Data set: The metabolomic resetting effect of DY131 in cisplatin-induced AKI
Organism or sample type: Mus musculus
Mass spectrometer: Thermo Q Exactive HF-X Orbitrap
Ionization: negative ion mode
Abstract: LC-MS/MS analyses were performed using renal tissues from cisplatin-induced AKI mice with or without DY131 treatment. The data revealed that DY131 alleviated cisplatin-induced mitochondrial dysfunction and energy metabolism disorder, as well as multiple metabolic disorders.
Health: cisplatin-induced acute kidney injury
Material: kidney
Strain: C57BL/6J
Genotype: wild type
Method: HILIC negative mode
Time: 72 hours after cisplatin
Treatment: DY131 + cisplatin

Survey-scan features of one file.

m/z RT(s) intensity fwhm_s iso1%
145.007 295 3.6e4 7 -
186.076 295 1.7e4 9 -
188.092 296 1.4e5 5 -
371.058 296 6.0e4 3 -
283.078 296 3.7e4 5 -
303.232 296 3.3e4 24 -
156.066 296 2.9e4 10 -
304.097 297 2.3e5 5 -
267.074 298 1.6e5 4 -
127.896 298 3.5e4 20 -
150.055 298 3.4e4 14 -
367.105 298 2.5e4 6 -
149.944 298 2.5e4 10 -
103.980 298 2.1e4 9 -
325.184 298 2.0e4 14 -
139.025 299 1.1e5 6 -
160.060 299 1.1e5 6 -
327.181 299 4.8e4 10 -
220.995 299 4.3e4 16 -
74.024 299 4.3e4 11 -
91.028 299 2.2e4 8 -
250.144 299 1.9e4 20 -
194.081 299 1.7e4 13 -
288.076 300 2.1e5 6 8
122.975 300 1.3e5 20 -
125.899 300 1.2e5 21 -
226.083 300 8.7e4 6 -
341.083 300 6.8e4 16 -
132.867 300 5.9e4 18 -
146.024 300 4.3e4 17 -
359.150 300 3.7e4 4 -
134.864 300 3.5e4 18 -
253.217 300 2.7e4 22 -
228.064 300 2.3e4 4 -
370.079 300 2.3e4 7 -
186.113 300 2.2e4 7 -
295.227 300 2.1e4 19 -
241.217 300 2.0e4 20 -
446.066 300 1.6e4 7 -
397.116 300 1.6e4 6 -
95.024 301 7.5e4 25 -
226.996 301 3.0e4 16 -
109.051 302 6.0e4 16 -
143.070 302 5.7e4 42 -
234.975 302 3.8e4 17 -
267.073 303 2.1e5 4 -
135.030 303 8.5e4 18 -
112.998 303 7.5e4 8 -
114.018 303 6.6e4 29 -
244.043 303 6.4e4 4 -
172.957 303 4.4e4 15 -
219.977 303 3.4e4 18 -
314.064 303 3.2e4 12 -
245.042 304 9.6e4 12 -
109.039 304 5.0e4 12 -
311.077 304 3.2e4 12 -
232.118 304 2.6e4 5 -
225.149 304 1.7e4 7 -
272.062 305 1.8e5 14 -
174.991 305 1.0e5 21 -
299.073 305 8.2e4 7 -
254.015 305 6.8e4 15 -
154.036 305 5.9e4 14 -
158.909 305 3.7e4 23 -
374.992 305 3.5e4 18 -
247.040 305 3.1e4 11 -
227.201 305 2.8e4 15 -
359.014 305 2.6e4 10 -
207.050 305 1.9e4 10 -
235.973 305 1.9e4 12 -
191.979 305 1.7e4 14 -
169.086 305 1.6e4 8 -
100.003 306 3.3e4 12 -
158.045 307 1.8e5 26 -
146.965 308 2.3e5 14 -
139.025 308 8.8e4 6 -
306.033 309 1.0e5 6 -
122.023 309 9.1e4 124 -
203.022 309 8.3e4 20 -
230.046 309 4.3e4 7 -
100.039 309 4.3e4 5 -
290.055 309 2.8e4 6 -
165.055 309 2.5e4 11 -
233.021 309 1.9e4 4 -
102.018 310 1.5e5 8 -
244.066 310 6.9e4 5 -
197.092 310 1.9e4 11 -
137.035 311 3.7e4 6 -
388.036 311 2.0e4 5 -
464.021 311 1.2e4 5 -
137.023 312 5.3e4 42 -
369.121 312 4.8e4 4 -
212.067 312 1.8e4 5 -
192.958 312 1.7e4 16 -
303.029 312 1.5e4 4 -
187.097 313 4.4e4 6 -
302.073 313 3.6e4 5 -
245.992 313 3.2e4 8 -
145.049 313 2.6e4 13 -
160.060 314 1.9e5 5 -
